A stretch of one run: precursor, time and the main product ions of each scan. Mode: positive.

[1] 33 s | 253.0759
m/z=84.960 i=0.05
m/z=133.034 i=0.06
m/z=161.029 i=1.00
m/z=207.071 i=0.15
m/z=216.950 i=0.30
m/z=234.961 i=0.38

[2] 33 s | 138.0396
m/z=56.965 i=0.41
m/z=84.960 i=1.00
m/z=97.991 i=0.04
m/z=102.970 i=0.12
m/z=115.024 i=0.09
m/z=133.034 i=0.22

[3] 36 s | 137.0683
m/z=52.956 i=0.05
m/z=62.982 i=0.31
m/z=71.935 i=0.05
m/z=79.054 i=0.06
m/z=88.997 i=0.06
m/z=96.922 i=0.08
m/z=104.992 i=0.71
m/z=117.990 i=0.08
m/z=119.007 i=0.06
m/z=137.069 i=1.00

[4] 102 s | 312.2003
m/z=86.096 i=0.80
m/z=132.102 i=1.00
m/z=136.076 i=0.13

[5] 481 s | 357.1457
m/z=81.070 i=0.52
m/z=95.085 i=0.41
m/z=107.086 i=0.34
m/z=109.101 i=1.00
m/z=113.071 i=0.90
m/z=119.085 i=0.26
m/z=121.101 i=0.43
m/z=123.116 i=0.27
m/z=135.117 i=0.86
m/z=147.117 i=0.34
m/z=149.133 i=0.29
m/z=159.117 i=0.26
m/z=161.132 i=0.41
m/z=189.164 i=0.32
m/z=215.180 i=0.48
m/z=244.892 i=0.25
m/z=247.171 i=0.33
m/z=261.187 i=0.35
m/z=275.199 i=0.29
m/z=292.914 i=0.33
m/z=315.229 i=0.35
m/z=357.147 i=0.35

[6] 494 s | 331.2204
m/z=62.982 i=0.50
m/z=244.887 i=0.08
m/z=266.873 i=0.27
m/z=284.881 i=0.10
m/z=331.222 i=1.00

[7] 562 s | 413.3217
m/z=51.934 i=0.02
m/z=371.162 i=0.19
m/z=372.166 i=0.13
m/z=413.326 i=1.00

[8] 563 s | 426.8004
m/z=90.977 i=1.00
m/z=385.181 i=0.04

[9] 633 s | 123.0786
m/z=82.053 i=1.00

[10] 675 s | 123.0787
m/z=81.045 i=0.07
m/z=82.053 i=1.00
m/z=123.079 i=0.05

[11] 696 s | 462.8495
m/z=90.977 i=1.00
m/z=122.925 i=0.10
m/z=158.964 i=0.60
m/z=410.971 i=0.06

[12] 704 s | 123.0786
m/z=81.045 i=0.07
m/z=82.052 i=1.00
m/z=123.079 i=0.05

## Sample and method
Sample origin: Felis chaus
MS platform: Q Exactive
Method: LC-MS/MS, Q Exactive, DDA
Extract: 50% methanol
Material: feces
Data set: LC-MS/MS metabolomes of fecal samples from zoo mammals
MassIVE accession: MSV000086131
